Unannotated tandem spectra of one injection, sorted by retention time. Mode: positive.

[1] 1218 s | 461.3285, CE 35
strong (>30%): 193.0473 207.0672
medium (5-30%): 190.9081 209.0245 210.9470 224.9737 443.1985
weak (<5%): 132.9089

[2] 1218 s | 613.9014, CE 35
strong (>30%): 584.0736 597.5991

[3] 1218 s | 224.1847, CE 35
strong (>30%): 182.9462 207.0294 208.0102
medium (5-30%): 178.0345 206.0185 210.0039
weak (<5%): 154.0535 164.8295 171.8619 178.9070 200.8447 203.8459

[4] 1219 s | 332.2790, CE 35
strong (>30%): 268.9792 286.0730 290.9387 308.8819 313.8731
medium (5-30%): 172.1982 253.8154 272.9805 287.3093 289.1176 291.9588 304.9269 315.0605 326.3049

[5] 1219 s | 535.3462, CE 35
strong (>30%): 520.3593
medium (5-30%): 268.1344 281.0401 282.0254
weak (<5%): 283.8108 299.7061 519.2237

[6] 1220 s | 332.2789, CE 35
strong (>30%): 313.8744
medium (5-30%): 124.9970 220.1513 234.1188 253.9489 255.0478 256.1802 269.1018 286.9154 290.7648 315.0884 323.2599
weak (<5%): 296.0075 301.3179

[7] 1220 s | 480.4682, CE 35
strong (>30%): 389.9865 461.2154 462.0213 462.9019
medium (5-30%): 445.2082

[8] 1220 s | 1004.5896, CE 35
strong (>30%): 986.4148

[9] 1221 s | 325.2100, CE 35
strong (>30%): 268.1884 269.1878
medium (5-30%): 307.0486
weak (<5%): 212.1800 213.1290 280.0662

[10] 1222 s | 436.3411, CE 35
strong (>30%): 390.9559
weak (<5%): 149.0828 278.9004

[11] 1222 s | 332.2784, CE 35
strong (>30%): 290.8443 314.0099
medium (5-30%): 169.9976 223.2792 242.9451 254.0278 255.9744 259.9063 269.0912 273.2510 286.1119 296.9066 304.8444 314.8984

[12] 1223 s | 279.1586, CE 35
strong (>30%): 204.9104
medium (5-30%): 148.9916 166.9789 233.0056 237.2139 261.1408
weak (<5%): 95.0214 109.1099 134.8672 183.2367 235.9973 237.9409

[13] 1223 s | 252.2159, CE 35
strong (>30%): 207.1372 233.8785
medium (5-30%): 150.9787 205.8674 210.8256 224.0953 234.9555
weak (<5%): 196.1670 209.0563 236.1630 236.8480 237.9431

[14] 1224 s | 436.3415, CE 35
strong (>30%): 391.0913
medium (5-30%): 390.4048
weak (<5%): 148.9893

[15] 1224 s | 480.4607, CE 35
strong (>30%): 304.2524 332.9270 407.7358 420.9631 426.9106 433.7860 435.2807 444.9650 459.7794 462.2026 471.7950

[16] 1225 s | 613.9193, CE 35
strong (>30%): 268.9586 288.0273 357.1979 452.2955 490.1235 538.0288 552.0427 567.8860 597.2440
medium (5-30%): 358.1445 515.9650

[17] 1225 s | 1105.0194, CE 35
strong (>30%): 1104.2939

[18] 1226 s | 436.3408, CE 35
strong (>30%): 391.0610
weak (<5%): 148.8998 390.3037

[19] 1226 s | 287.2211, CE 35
strong (>30%): 198.8875 225.0217 231.0369 240.9667 258.9329 269.0703
medium (5-30%): 160.9071 162.9472 174.9940 187.0371 222.8840 226.9996 241.8932 270.2437

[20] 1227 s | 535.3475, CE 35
strong (>30%): 281.1387 519.2883
medium (5-30%): 267.1343
weak (<5%): 265.1235 283.0919

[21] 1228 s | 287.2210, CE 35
strong (>30%): 222.8648 225.0629 269.2327 270.2352
medium (5-30%): 110.9872 174.8602 176.9543 188.9478 199.0282 227.0337 245.0921 245.8569 258.9171 270.9544

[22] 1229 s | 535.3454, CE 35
strong (>30%): 281.1150 519.2603
medium (5-30%): 267.1307
weak (<5%): 265.1025 282.8203 298.7998 516.7258

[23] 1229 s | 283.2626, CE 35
strong (>30%): 247.2224 265.2179
medium (5-30%): 95.0312 97.0119 109.0504 121.0541 123.0126 135.0327 149.1306 163.0803 165.0713 177.1133 254.7282 267.0095

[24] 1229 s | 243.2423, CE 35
strong (>30%): 198.1827 225.1355
medium (5-30%): 201.8922 207.2544
weak (<5%): 127.0309 135.0769 141.9240 170.9418 183.1323 199.1925 220.0654

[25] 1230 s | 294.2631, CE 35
strong (>30%): 249.0665
weak (<5%): 173.0258 275.9999

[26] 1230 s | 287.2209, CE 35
strong (>30%): 175.1168 198.8747 222.9767 225.0067 241.1361 245.0957 245.9946 269.1647 270.1609 271.0616
medium (5-30%): 98.9374 186.8660 204.8676 258.7486

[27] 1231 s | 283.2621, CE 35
strong (>30%): 247.2033 265.1872
medium (5-30%): 94.9311 109.0699 110.9837 121.0946 122.9057 134.9565 137.0884 149.0902 163.0928 191.0502 241.1203 267.0035

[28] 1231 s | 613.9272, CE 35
strong (>30%): 577.5218 597.0358
medium (5-30%): 268.1288 572.6606 595.7811 598.9961

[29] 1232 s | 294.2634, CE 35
strong (>30%): 249.0405
weak (<5%): 253.0313 276.0789

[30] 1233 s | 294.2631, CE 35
strong (>30%): 249.0778
weak (<5%): 276.2054

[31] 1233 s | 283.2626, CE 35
strong (>30%): 247.1431 265.1581
medium (5-30%): 94.9175 97.0284 109.0727 120.9820 123.0518 135.1176 149.0596 163.1725 164.9695 177.1490 241.0593 267.1445

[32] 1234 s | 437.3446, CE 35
strong (>30%): 391.9406
medium (5-30%): 391.2911 418.9774
weak (<5%): 148.9523 235.0026 409.9170 421.1988

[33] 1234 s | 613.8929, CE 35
strong (>30%): 568.0742 573.0483 595.8744 596.6088 597.7081 599.7719
medium (5-30%): 495.4858 599.0417

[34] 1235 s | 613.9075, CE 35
strong (>30%): 283.0568 568.1080 577.5579 596.1746

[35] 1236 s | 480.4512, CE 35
strong (>30%): 259.3112 336.9671 365.1224 381.9333 423.4378 434.0552 439.8078 461.4084 462.3583 463.3184 477.9053
medium (5-30%): 407.7671 452.6706 465.9427

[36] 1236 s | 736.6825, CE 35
strong (>30%): 681.8093 692.0788
medium (5-30%): 659.4722

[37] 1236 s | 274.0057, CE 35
strong (>30%): 149.1567 203.1152 229.1663 232.9178 256.1483
medium (5-30%): 150.1487 189.1075 227.8242 229.9947 245.1403 246.0624 250.9653 255.1329 257.2603

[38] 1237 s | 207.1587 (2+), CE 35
strong (>30%): 132.9982 145.0273 151.0860
medium (5-30%): 88.9854 189.1339
weak (<5%): 123.1031 160.9331 163.0804 165.7666 178.9408 190.9893

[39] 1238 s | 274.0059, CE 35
strong (>30%): 111.0173 148.9640 189.2099 198.8173 203.1272 215.0312 229.8749 232.8154 256.1227 259.3250
medium (5-30%): 170.9532 195.9554 204.0762 228.1429

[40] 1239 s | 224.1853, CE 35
strong (>30%): 182.9625 207.2080 208.1192
medium (5-30%): 164.9854 178.1363
weak (<5%): 200.8959 204.0478 209.9133

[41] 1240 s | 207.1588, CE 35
strong (>30%): 133.0821 144.9588 151.0443
medium (5-30%): 88.9554 189.0789 191.0681
weak (<5%): 118.9367 122.9448 160.9752 165.0436 178.9597

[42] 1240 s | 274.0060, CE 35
strong (>30%): 135.0001 217.1670 232.8030 255.0146 255.9792
medium (5-30%): 131.1195 158.9911 191.1224 203.0204 214.9804 227.7814 229.9532 231.0496 256.9833

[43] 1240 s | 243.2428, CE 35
strong (>30%): 198.1672 225.1019
medium (5-30%): 200.9749
weak (<5%): 104.8867 118.8645 130.9933 160.9604 171.1090 173.0210 183.0755 183.8125 198.7851 207.0513 226.1501

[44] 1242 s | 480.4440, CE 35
strong (>30%): 435.4658 438.9071 461.4259 462.0784
medium (5-30%): 382.4591 421.0453 450.8584 452.9622 466.1935

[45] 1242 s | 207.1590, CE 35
strong (>30%): 132.9957 145.0453 151.0271
medium (5-30%): 88.9636 189.0543
weak (<5%): 106.9980 137.0693 161.0663 165.0164 191.0022

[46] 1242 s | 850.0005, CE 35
strong (>30%): 850.4472

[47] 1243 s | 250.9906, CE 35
strong (>30%): 232.9698
medium (5-30%): 209.9469
weak (<5%): 204.9661 209.0875 219.2496 235.0832 236.0166

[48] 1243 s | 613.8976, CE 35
strong (>30%): 572.7587 596.0610
medium (5-30%): 303.1935 418.3107 597.1612

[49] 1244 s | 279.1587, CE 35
strong (>30%): 204.8252
medium (5-30%): 149.0077 166.9993 237.9772 261.1581
weak (<5%): 221.0906 233.1124 235.1400 267.7671

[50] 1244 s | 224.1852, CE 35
strong (>30%): 182.8490 207.1206 208.1337
medium (5-30%): 177.9462
weak (<5%): 165.1109 178.9888 201.0382 205.9852 210.0030

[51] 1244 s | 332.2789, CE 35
strong (>30%): 268.9908 290.9741 297.0219 313.9265
medium (5-30%): 109.0600 140.9004 169.0748 271.8543 273.0467 287.2758 296.0722 305.1001 308.8604 315.0063

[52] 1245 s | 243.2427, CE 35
strong (>30%): 201.0518 201.8190 225.0942
medium (5-30%): 104.9343 134.9057 141.0757 142.0393 143.0120 153.1560 165.1008 183.0304 225.9674 227.1237 234.2886

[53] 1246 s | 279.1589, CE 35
strong (>30%): 148.9772 204.7629
medium (5-30%): 166.9598 233.1106 237.2257 237.9828 261.2099
weak (<5%): 221.2280 243.0785 264.1666

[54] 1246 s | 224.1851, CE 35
strong (>30%): 182.9049 207.0475 207.9967
medium (5-30%): 178.0651 200.7604
weak (<5%): 179.8407 204.0640 210.0477

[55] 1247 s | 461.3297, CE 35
strong (>30%): 193.0481 207.0541
medium (5-30%): 191.0708 208.9796 224.9594
weak (<5%): 211.0948 443.2537

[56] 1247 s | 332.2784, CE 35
strong (>30%): 272.8336 290.8763 313.7792 314.7278
medium (5-30%): 177.1674 197.2250 255.7441 269.1922 285.8827 287.0083 287.6940 296.1241 298.0388 316.9391

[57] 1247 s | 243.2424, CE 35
strong (>30%): 198.0866 224.9910
medium (5-30%): 135.0209 141.9530 171.1269 198.9919 200.9197 201.8449 215.2378 225.8634
weak (<5%): 169.0980 182.8279 185.1040 205.2640

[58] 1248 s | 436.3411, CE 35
strong (>30%): 390.9921
weak (<5%): 149.0630

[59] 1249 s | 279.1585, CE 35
strong (>30%): 148.9048 204.9213
medium (5-30%): 166.9051 204.1828 221.0857 233.1675 237.9797 261.1130
weak (<5%): 109.0678 202.7926 222.8815 235.0443 243.2322 270.1953

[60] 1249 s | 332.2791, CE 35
strong (>30%): 269.1051 311.3126 313.7408
medium (5-30%): 94.9697 115.9354 172.1396 198.0286 223.0699 275.9299 291.0458 296.8553 300.1243 303.8238 312.0692

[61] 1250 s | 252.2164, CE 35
strong (>30%): 207.0378 233.9103
medium (5-30%): 211.0057 235.1079
weak (<5%): 140.1307 150.9498 162.8629 196.1434 223.8482 229.0090

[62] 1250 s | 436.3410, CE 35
strong (>30%): 390.9964
weak (<5%): 148.9733

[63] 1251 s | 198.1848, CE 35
strong (>30%): 68.9854 80.9776 82.9785 92.9669 94.9707 96.9814 99.9494 107.0401 111.0881 114.0434 121.0620 128.0438
medium (5-30%): 125.0052 180.0518

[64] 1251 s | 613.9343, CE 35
strong (>30%): 269.1774 357.9014 359.5938 568.1087

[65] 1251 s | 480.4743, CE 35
strong (>30%): 239.9852 249.2053 304.2104 433.7909 439.8783 456.7791 462.0347 462.7867

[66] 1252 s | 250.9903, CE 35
strong (>30%): 232.9945
medium (5-30%): 116.9792 174.9544
weak (<5%): 191.0955 205.0683 209.0514 209.9652 215.1089 218.9762 235.0116 235.9890

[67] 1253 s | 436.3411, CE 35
strong (>30%): 390.9230
weak (<5%): 148.9306

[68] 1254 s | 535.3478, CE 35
strong (>30%): 281.0996 519.3095
medium (5-30%): 267.0967 298.8405
weak (<5%): 283.0661

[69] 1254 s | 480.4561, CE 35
strong (>30%): 461.9489
medium (5-30%): 267.8998 304.2218 381.6898 408.1409 420.8428 426.6842 436.2116 438.8733 439.8659 444.7755 460.0567 469.8214

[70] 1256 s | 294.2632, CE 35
strong (>30%): 248.9873
weak (<5%): 172.9942 276.1469

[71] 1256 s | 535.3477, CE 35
strong (>30%): 281.0819 519.3057
medium (5-30%): 265.0690 267.0481
weak (<5%): 298.6946 489.1502

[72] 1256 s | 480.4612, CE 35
strong (>30%): 438.8935 453.7605
medium (5-30%): 362.2015 365.8900 389.6512 435.9924 449.8887 463.1833 463.9219

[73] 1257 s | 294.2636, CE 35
strong (>30%): 248.9981
weak (<5%): 252.8958 276.1738

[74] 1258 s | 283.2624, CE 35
strong (>30%): 247.2552 265.1758
medium (5-30%): 95.0116 97.0426 108.9940 121.0475 135.0450 149.0922 150.9876 163.0137 191.2371 213.0706 241.2631 267.0462

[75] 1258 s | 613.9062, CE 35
strong (>30%): 268.2491 358.9615 532.9743 572.6193 578.0630 586.5671 595.7089 597.4189
medium (5-30%): 553.4470 558.6114 594.6960 599.8257

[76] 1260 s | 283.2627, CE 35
strong (>30%): 247.2723 265.1634
medium (5-30%): 93.0010 94.9651 97.0579 108.9871 121.0200 134.9655 149.1000 151.0474 168.8162 267.0947
weak (<5%): 136.9818 165.0370

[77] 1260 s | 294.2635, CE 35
strong (>30%): 249.0032
medium (5-30%): 276.0611

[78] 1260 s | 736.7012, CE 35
strong (>30%): 506.7061 573.9465

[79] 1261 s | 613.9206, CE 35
strong (>30%): 543.8146 569.1570
medium (5-30%): 267.2753 356.0635 358.0637 570.9568

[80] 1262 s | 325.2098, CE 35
strong (>30%): 268.2089 269.1706
weak (<5%): 213.1525 279.1642 280.0489 307.0287

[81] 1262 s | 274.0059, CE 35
strong (>30%): 149.0882 216.9186 232.8742 255.2729 256.1085
medium (5-30%): 110.9601 150.1623 163.8468 175.9848 214.1384 230.1219 239.1091 246.1729 257.0616

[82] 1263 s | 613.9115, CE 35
strong (>30%): 218.8704 286.7534 357.2200 499.9830 503.0570 529.2338 560.6105 568.8626 584.2036

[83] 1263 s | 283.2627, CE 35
strong (>30%): 247.2769 265.1680
medium (5-30%): 95.0245 97.0596 109.0739 121.0012 135.0757 149.1290 151.1472 165.0010 176.9592 213.0555 241.2327 267.1276

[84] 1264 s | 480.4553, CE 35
strong (>30%): 185.1760 462.0746 463.2438
medium (5-30%): 193.8468 400.9352 411.0233 416.6869 427.1238 441.9251 444.0677

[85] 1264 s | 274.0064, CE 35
strong (>30%): 121.1169 163.1718 175.0918 203.1762 217.2049 227.9180 229.1658 255.1325 255.9858
medium (5-30%): 81.0974 162.1647 190.2227 193.7669 232.1556

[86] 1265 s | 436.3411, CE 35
strong (>30%): 392.2409
medium (5-30%): 149.1815 323.1537 401.4894
weak (<5%): 151.1002 285.8323 347.0698 365.0583 416.2373 419.0070 419.7237 421.1859

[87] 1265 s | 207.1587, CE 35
strong (>30%): 133.0633 145.1144 151.0145
medium (5-30%): 89.0153 189.1879
weak (<5%): 123.0518 164.9868 179.0513 190.9507

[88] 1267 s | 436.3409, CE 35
strong (>30%): 391.4550 392.1787
weak (<5%): 261.8252 378.1342 400.9682 418.9334 420.6902

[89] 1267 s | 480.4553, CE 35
strong (>30%): 381.9081 433.9776 434.8706 449.8538 460.6783 461.9255
medium (5-30%): 406.0456 407.2785 436.0451 452.9037 464.7056

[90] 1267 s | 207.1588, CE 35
strong (>30%): 133.0779 145.0411 151.0419
medium (5-30%): 88.9519 189.1681
weak (<5%): 100.9894 107.0267 147.1432 149.0753 165.8747 190.8920

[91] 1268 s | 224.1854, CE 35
strong (>30%): 182.9266 207.0266 208.0527
medium (5-30%): 178.0999 200.9312 203.8253
weak (<5%): 165.0743 206.1489 210.0802

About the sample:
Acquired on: LTQ-FT (Thermo Fisher Scientific)
This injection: a blank or control run
Data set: LC-MS analysis of parsley
